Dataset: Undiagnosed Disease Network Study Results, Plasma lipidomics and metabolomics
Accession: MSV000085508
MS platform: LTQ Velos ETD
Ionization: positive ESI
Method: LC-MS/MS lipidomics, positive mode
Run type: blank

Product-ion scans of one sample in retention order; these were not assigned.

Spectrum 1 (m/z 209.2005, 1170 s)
191.1038[999]
148.9803[499]
167.1255[422]
182.1828[411]
153.1521[161]
138.9464[158]
151.1636[136]
181.1547[123]
152.1404[102]
192.1973[82]
121.1146[69]
163.1143[57]
135.0508[55]
113.0764[50]
100.1305[48]
173.1375[48]
166.1282[44]

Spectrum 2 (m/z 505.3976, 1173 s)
496.8673[999]
487.3162[864]
445.2799[411]
488.3254[373]
417.2981[284]
469.6915[273]
421.0641[255]
447.4065[239]
420.1236[161]
461.2332[132]
329.2197[116]
443.1087[113]
446.4879[111]
375.2567[103]
470.4370[102]
459.3595[95]
429.1808[87]
462.2036[86]

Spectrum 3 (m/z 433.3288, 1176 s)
275.0709[999]
289.0180[911]
140.9870[791]
127.0233[719]
85.0487[417]
293.1096[347]
415.2550[340]
416.2748[316]
148.9402[248]
307.2090[184]
99.0739[166]
373.1834[77]
375.1434[67]
320.9200[64]
273.8352[45]
345.2243[42]
322.8730[42]

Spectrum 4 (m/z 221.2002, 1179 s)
203.1817[999]
175.1646[296]
179.1269[249]
193.1073[239]
161.0852[138]
125.0359[113]
163.1343[93]
150.0943[73]
131.1341[68]
161.9613[60]
137.0468[58]
185.0964[52]
177.1671[51]
133.0497[50]
111.1104[48]
138.9842[47]

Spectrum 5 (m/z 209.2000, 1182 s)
191.0466[999]
149.0006[547]
167.0695[308]
182.2059[286]
151.0750[162]
192.0971[159]
163.0996[117]
152.0935[110]
100.0693[104]
139.0633[99]
181.1247[99]
153.1097[97]
108.9621[74]
165.1319[60]
173.2211[56]
121.1354[52]
135.1397[46]
113.0942[42]

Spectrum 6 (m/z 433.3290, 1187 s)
275.0920[999]
141.0405[870]
127.0566[815]
289.1856[700]
85.0482[479]
415.3401[354]
293.2072[321]
416.2934[254]
307.2151[209]
149.0014[206]
99.1254[183]
373.1695[100]
345.2407[83]
321.0183[77]
375.2113[61]
359.3119[48]
273.2039[44]

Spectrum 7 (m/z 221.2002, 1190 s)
203.1052[999]
179.1173[257]
161.1088[210]
177.1587[120]
193.1405[106]
111.0721[88]
125.0504[73]
160.1563[67]

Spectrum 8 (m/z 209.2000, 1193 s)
191.1534[999]
148.9696[563]
167.0227[421]
153.1529[175]
151.0784[166]
139.1416[143]
152.1624[126]
192.2198[114]
113.0571[107]
163.0825[87]
173.1624[66]
100.1392[63]
181.1956[47]
133.1669[46]
177.0956[45]
109.0768[40]

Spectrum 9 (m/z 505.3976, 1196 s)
496.8490[999]
487.2259[864]
497.4966[352]
488.2816[338]
445.2557[250]
447.2496[227]
421.1483[187]
417.2158[162]
329.2234[120]
446.4034[118]
431.0622[98]
375.1674[98]
459.3010[97]
470.2870[94]
448.3382[82]
377.2095[78]
469.4593[74]
405.1689[71]

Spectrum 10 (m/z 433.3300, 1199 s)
289.1835[999]
127.0363[998]
141.0500[903]
275.2529[900]
307.2527[383]
415.3062[361]
416.3354[320]
148.9091[294]
293.1931[280]
99.1297[217]
373.2768[99]
397.3252[92]
345.2376[77]
321.0277[77]
398.1494[66]
287.1455[58]
387.3586[55]
348.1181[53]

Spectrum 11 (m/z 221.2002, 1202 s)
203.2093[999]
161.1606[245]
175.2182[210]
193.1680[205]
163.1756[194]
179.1934[189]
204.1679[109]
165.2024[106]
113.1240[101]
151.1395[80]
149.0515[69]
155.1942[68]
189.0861[64]
120.9685[62]
99.1154[53]
180.2192[41]

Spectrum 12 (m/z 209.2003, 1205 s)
191.0451[999]
149.0501[444]
166.9540[408]
182.2063[340]
152.1591[214]
153.1257[176]
139.0761[171]
135.0345[99]
163.0585[92]
192.1063[87]
151.0414[86]
124.0787[67]
113.0408[60]
177.1143[53]
124.9763[49]

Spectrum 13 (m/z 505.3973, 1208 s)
497.0403[999]
505.3906[983]
487.2784[669]
488.2671[492]
445.1425[359]
417.2706[195]
447.3447[194]
461.1783[187]
469.2967[162]
446.1005[150]
385.0220[134]
421.0754[130]
419.8753[107]
441.1726[105]
443.2628[104]
448.2378[99]
428.2847[84]
470.1759[81]

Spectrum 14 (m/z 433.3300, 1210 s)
275.0541[999]
141.0285[925]
289.2442[790]
127.0621[761]
148.9556[291]
415.3047[282]
293.1970[262]
307.1765[257]
416.2492[236]
99.1198[153]
373.0603[128]
321.0100[83]
375.1690[77]
397.2977[67]
286.8767[59]
345.1887[54]
348.2061[46]
322.9589[44]

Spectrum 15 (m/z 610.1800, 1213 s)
355.0688[999]
221.0838[247]
281.0504[149]
415.0356[117]
285.0089[113]
299.0609[112]
400.9832[105]
149.0445[98]
239.0944[82]
266.9983[49]
489.0540[40]

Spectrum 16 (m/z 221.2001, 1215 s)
203.0413[999]
175.0394[437]
161.0556[418]
179.0913[240]
165.1192[200]
177.1387[163]
163.0712[148]
162.0790[134]
204.1437[120]
109.1372[65]
121.0298[63]
95.0688[63]
135.0252[60]
110.9660[59]
137.0652[57]
189.0449[50]
112.9591[49]
185.0993[48]

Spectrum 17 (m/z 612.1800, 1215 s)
357.0665[999]
355.0690[584]
356.0693[362]
221.0837[254]
417.0335[135]
149.0444[130]
281.0503[125]
402.9809[114]
283.0474[102]
223.0799[93]
299.0609[93]
285.0087[87]
239.0943[78]
222.0844[70]
301.0581[69]
287.0062[59]
491.0529[55]
282.0509[50]

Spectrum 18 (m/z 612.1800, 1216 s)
356.9961[999]
355.0266[571]
356.0305[381]
579.0407[86]
595.2324[55]
373.0991[53]
282.9690[46]
280.9643[45]
220.9863[44]

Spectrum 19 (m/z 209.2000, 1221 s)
191.0123[999]
148.9733[530]
166.9981[519]
182.1675[320]
152.0851[228]
153.0731[145]
151.0065[121]
163.0528[111]
139.0618[108]
192.2093[108]
100.1238[106]
181.1447[94]
166.0453[59]
123.0833[54]
113.0798[51]
123.9964[44]

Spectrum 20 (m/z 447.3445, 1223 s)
141.0537[999]
290.1994[999]
289.2368[747]
142.0816[598]
85.0625[352]
308.2419[336]
99.0431[272]
307.1718[191]
148.9781[94]
100.0866[83]
288.1406[76]

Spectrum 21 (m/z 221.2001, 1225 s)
203.1144[999]
175.0616[235]
163.0692[198]
165.1781[155]
179.0937[151]
161.1317[127]
162.0321[113]
193.1748[75]
149.0760[70]
135.1443[65]
113.0965[63]
159.0382[49]
123.1183[43]
180.1936[41]
132.9804[41]

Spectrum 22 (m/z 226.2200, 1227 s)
167.1063[999]
166.0378[794]
100.1266[415]
208.1233[372]
150.0909[294]
141.1205[243]
209.1808[174]
184.0822[115]
168.1180[76]
72.0900[72]
169.1913[69]
123.0934[67]
121.9832[66]
155.1468[58]
180.1637[51]
136.0515[42]

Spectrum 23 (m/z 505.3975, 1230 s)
497.0323[999]
487.3434[714]
488.3309[303]
447.3200[192]
417.4743[137]
445.2495[127]
421.0253[102]
461.3155[100]
428.8054[90]
385.3174[83]
463.2092[76]
470.3179[72]
405.2581[67]
459.3199[65]
446.2708[65]
469.5182[65]
329.2817[64]
387.0329[62]

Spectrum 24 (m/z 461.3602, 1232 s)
289.0629[999]
303.0495[855]
141.0110[815]
155.0402[586]
99.0477[408]
307.1497[394]
85.0626[375]
321.1953[296]
443.2754[135]
149.0056[116]
83.0125[90]
113.0330[71]
452.8042[64]
444.3036[54]
401.2832[41]

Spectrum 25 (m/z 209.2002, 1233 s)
191.0446[999]
148.9672[507]
167.0245[370]
182.2170[369]
152.1311[192]
151.1094[146]
192.2390[115]
139.0372[115]
153.1526[103]
177.1113[79]
123.1578[66]
121.0707[65]
135.0425[54]
124.0691[53]
111.0753[51]
113.0598[51]
173.1554[49]
163.1156[49]

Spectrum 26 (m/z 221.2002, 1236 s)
203.1573[999]
160.8826[370]
175.0707[242]
179.1124[212]
204.1362[166]
163.0932[165]
193.1658[143]
161.9459[115]
177.0433[79]
147.0136[58]
180.2139[57]
159.0836[56]
136.0420[49]

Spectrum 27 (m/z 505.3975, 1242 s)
496.9624[999]
487.3197[588]
445.2387[316]
488.3665[226]
447.2829[180]
421.0148[115]
469.2873[104]
420.0300[90]
461.2763[84]
357.2608[62]
449.4185[61]
405.3446[59]
345.2267[52]
384.9834[52]
285.2727[52]
379.7223[52]
459.4410[48]
317.2650[44]

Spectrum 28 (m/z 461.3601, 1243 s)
289.0869[999]
303.0779[919]
141.0239[806]
155.0576[587]
99.0481[458]
85.0739[389]
307.1662[384]
321.1491[343]
443.2874[153]
148.9790[125]
113.1211[65]
444.2188[51]
452.9819[47]
403.2325[46]

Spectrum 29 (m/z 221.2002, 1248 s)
203.2264[999]
193.0916[361]
175.1018[305]
161.1078[217]
177.1376[98]
165.2015[97]
162.9517[97]
137.0241[95]
149.0303[94]
113.1457[91]
147.1942[69]
125.0273[63]
111.0194[60]
136.1352[48]
185.1831[45]
123.1285[43]
115.0999[41]

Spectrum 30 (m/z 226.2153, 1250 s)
167.1325[999]
166.0844[650]
141.0400[408]
208.1217[395]
100.0906[333]
150.1497[231]
209.1944[140]
168.2045[85]
122.0802[73]
127.1397[67]
123.0732[59]
184.2157[58]
136.0603[56]
180.1237[46]
194.2170[45]

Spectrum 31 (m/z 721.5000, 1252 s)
721.4963[999]
703.5856[265]
661.4634[222]
663.3852[157]
574.6067[100]
685.4853[88]
662.4268[87]
636.2785[78]
464.4453[72]
702.8001[64]
405.1933[60]
463.2641[58]
477.1852[53]
478.9359[53]
704.5095[53]
677.2083[53]
710.3639[50]
691.4446[48]

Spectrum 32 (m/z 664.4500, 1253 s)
552.3309[999]
496.2679[691]
608.3936[558]
495.2650[272]
551.3278[232]
664.4559[95]
553.3340[77]
607.3898[61]
609.3970[52]
497.2700[50]
440.2055[43]

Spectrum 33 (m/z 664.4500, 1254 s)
608.4661[999]
607.7549[297]
552.4045[187]
551.4246[53]

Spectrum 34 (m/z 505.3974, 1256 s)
487.4779[999]
496.9936[890]
488.3507[257]
445.4049[251]
447.3426[172]
417.3696[133]
470.2969[115]
420.1963[108]
421.0935[108]
443.2866[87]
469.4367[86]
475.2990[75]
375.3376[74]
345.1602[74]
191.0276[72]
385.1968[72]
459.5179[70]
427.3618[70]

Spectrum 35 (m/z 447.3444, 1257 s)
141.0151[999]
290.0934[977]
289.1042[767]
142.0138[497]
308.1225[373]
85.0604[308]
99.0161[241]
307.0887[215]
100.0282[95]
86.0931[94]
148.9248[83]
431.1836[49]

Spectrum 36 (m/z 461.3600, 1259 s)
289.0320[999]
303.0326[881]
140.9861[840]
155.0153[604]
99.0333[407]
307.2191[395]
85.0194[340]
321.1114[285]
148.9002[129]
443.1958[125]
113.0769[84]
83.0275[82]
400.9692[45]
425.1586[42]
452.7452[40]

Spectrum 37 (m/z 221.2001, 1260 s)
203.1538[999]
161.0875[265]
179.0994[197]
175.1284[169]
193.1724[159]
165.1324[156]
163.1494[133]
161.9666[111]
109.1276[80]
180.0908[77]
136.9898[76]
111.1283[73]
104.0024[59]
177.1140[56]
133.0499[55]
204.1216[53]
178.0356[51]
136.1319[49]

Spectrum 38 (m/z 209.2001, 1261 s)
191.0565[999]
148.9641[460]
182.2085[386]
167.0387[291]
152.0532[167]
139.1197[120]
100.1220[120]
192.1685[115]
163.0774[110]
151.1399[108]
153.0903[81]
135.0915[80]
125.0956[72]
112.9724[70]
181.1525[63]
124.0574[60]
111.1399[57]
166.1228[42]

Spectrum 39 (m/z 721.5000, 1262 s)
373.1305[999]
238.0613[921]
194.9156[812]
672.7675[788]
115.0619[765]
455.7774[652]
156.9224[648]

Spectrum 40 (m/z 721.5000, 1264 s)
703.5004[999]
661.4194[846]
663.2952[688]
591.2240[533]
636.3480[418]
704.4364[392]
702.5081[261]
493.2712[257]
575.4004[246]
660.5654[220]
479.3549[215]
283.1216[189]
621.2989[183]
658.5667[182]
589.4525[180]
639.2801[169]
605.3325[167]
645.1922[159]

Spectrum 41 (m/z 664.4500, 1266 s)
552.3303[999]
496.2674[674]
608.3928[558]
495.2642[275]
551.3267[234]
664.4557[88]
607.3887[57]
647.5443[47]
440.2050[42]

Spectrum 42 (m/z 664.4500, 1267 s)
608.3963[999]
607.6342[214]
552.3166[140]

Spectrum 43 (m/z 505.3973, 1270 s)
496.9782[999]
487.3095[680]
488.3215[296]
445.1573[205]
419.8864[141]
417.3451[130]
447.2548[128]
421.0540[109]
449.1196[106]
486.6996[90]
470.3210[83]
375.1512[82]
459.2905[78]
329.1872[76]
462.2008[72]
448.0620[62]
469.3685[59]
364.1577[53]

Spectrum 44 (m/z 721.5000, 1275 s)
184.0731[999]
185.0764[325]
486.4368[307]
141.8635[265]
195.2212[257]
276.1382[257]
493.4356[253]

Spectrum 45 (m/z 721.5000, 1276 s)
703.4783[999]
663.4860[801]
661.5566[792]
636.4429[535]
677.2734[393]
617.3402[379]
591.2802[375]
419.0165[370]
702.7382[328]
704.5817[316]
645.5016[316]
451.3541[302]
184.2320[275]
479.0097[258]
574.5944[255]
477.3679[255]
575.4481[250]
463.5533[225]

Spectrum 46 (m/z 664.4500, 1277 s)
552.3302[999]
496.2673[620]
608.3927[559]
495.2641[249]
551.3268[228]
664.4554[99]
647.5438[64]
607.3887[55]

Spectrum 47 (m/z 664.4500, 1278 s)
608.3881[999]
607.4230[137]
552.3311[130]

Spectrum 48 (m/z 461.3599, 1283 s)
289.0277[999]
141.0081[836]
303.0043[830]
154.9977[716]
99.0423[455]
307.0969[448]
85.0431[394]
321.0923[318]
443.3038[136]
148.8788[119]
112.9875[77]
403.2576[50]
401.2047[49]
444.1684[42]

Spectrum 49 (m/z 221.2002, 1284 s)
203.0208[999]
161.0527[277]
163.1360[206]
162.0637[198]
175.1734[175]
179.1013[162]
177.0810[132]
193.1674[126]
204.0814[87]
179.9698[77]
148.9994[45]
121.0867[45]

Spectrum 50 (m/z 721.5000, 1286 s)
493.9171[999]
574.4780[973]
329.7728[879]
381.4338[862]
240.9326[846]
122.8861[834]
496.3339[831]
148.8971[764]
376.9949[751]

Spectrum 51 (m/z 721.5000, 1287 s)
703.4437[999]
661.3763[687]
704.4283[508]
663.1979[325]
702.6656[278]
677.2174[261]
636.1891[248]
465.3542[209]
591.3715[209]
647.4119[177]
493.3395[169]
575.5198[165]
574.6187[161]
573.3663[152]
534.6959[151]
507.2114[145]
401.0915[140]
546.6689[138]

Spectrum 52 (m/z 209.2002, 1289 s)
191.1099[999]
182.1554[483]
149.0506[447]
167.1105[423]
139.1619[225]
152.1341[222]
153.1333[176]
163.1698[155]
151.1523[109]
100.1168[101]
192.1142[69]
166.1700[60]
83.1109[52]
177.0609[51]
147.1501[46]
113.1370[45]
124.1320[41]

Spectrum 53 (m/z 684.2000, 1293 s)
341.0163[999]
355.0686[966]
429.0867[906]
359.0272[828]
221.0836[485]
225.0422[269]
149.0443[244]
281.0502[197]
400.9827[161]
239.0942[159]
299.0606[137]
285.0085[130]
475.0008[96]
207.0316[80]
295.1021[77]
223.0629[71]
147.0651[62]
489.0534[61]

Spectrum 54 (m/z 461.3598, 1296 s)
289.0507[999]
141.0178[800]
303.0718[737]
155.0164[626]
99.0467[412]
307.1008[358]
85.0811[344]
321.1713[275]
148.9249[162]
443.3123[125]
113.0891[74]
401.1620[51]
83.0476[51]
452.8946[41]

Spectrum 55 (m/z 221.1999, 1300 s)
203.0896[999]
175.1189[300]
161.1115[236]
204.1882[235]
161.9005[216]
193.1693[193]
165.0681[158]
136.1074[140]
177.0136[120]
179.1442[92]
138.0033[78]
162.9075[75]
147.1277[73]
111.0647[63]
159.0628[51]
113.0738[50]
164.1336[48]
180.0854[45]

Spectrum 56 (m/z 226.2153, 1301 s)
167.0960[999]
166.0799[908]
100.0410[481]
208.0999[330]
141.0755[318]
150.0988[200]
209.1945[159]
122.9867[101]
184.1840[70]
169.0605[55]
168.1146[52]
126.9662[46]
155.1070[41]
165.2077[40]

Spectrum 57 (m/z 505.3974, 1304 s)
497.0746[999]
487.4025[895]
488.3678[412]
445.1494[280]
447.2552[189]
417.3848[159]
421.2420[132]
446.1145[113]
469.4451[99]
431.3927[87]
448.3332[83]
420.0895[74]
375.2218[67]
428.3560[63]
387.2383[62]
443.2143[60]
403.2631[57]
311.2327[56]

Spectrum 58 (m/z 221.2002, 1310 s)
203.1670[999]
161.0308[694]
175.0950[375]
193.1793[360]
179.1717[315]
204.1492[260]
165.0979[147]
123.0996[118]
162.1989[107]
151.1246[100]
125.0159[100]
139.1396[97]
163.0514[91]
137.1008[89]
108.9638[87]
149.0526[85]
147.1275[81]
185.0770[73]

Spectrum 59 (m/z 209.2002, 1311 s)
191.0741[999]
148.9653[516]
182.1757[441]
167.0762[309]
152.0221[205]
139.0304[168]
153.1006[125]
150.9638[120]
181.1047[85]
163.1433[81]
192.1454[79]
166.1296[62]
121.0762[56]
177.1097[53]
113.0043[49]

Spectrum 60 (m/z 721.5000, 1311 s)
387.1363[999]
373.1186[621]
465.3529[618]
109.1012[599]
403.3681[592]
255.9836[583]
221.7952[567]
141.1086[543]
135.1787[543]
241.8079[526]
319.0934[518]
144.8474[509]
509.2786[480]
387.6617[471]
108.0502[454]
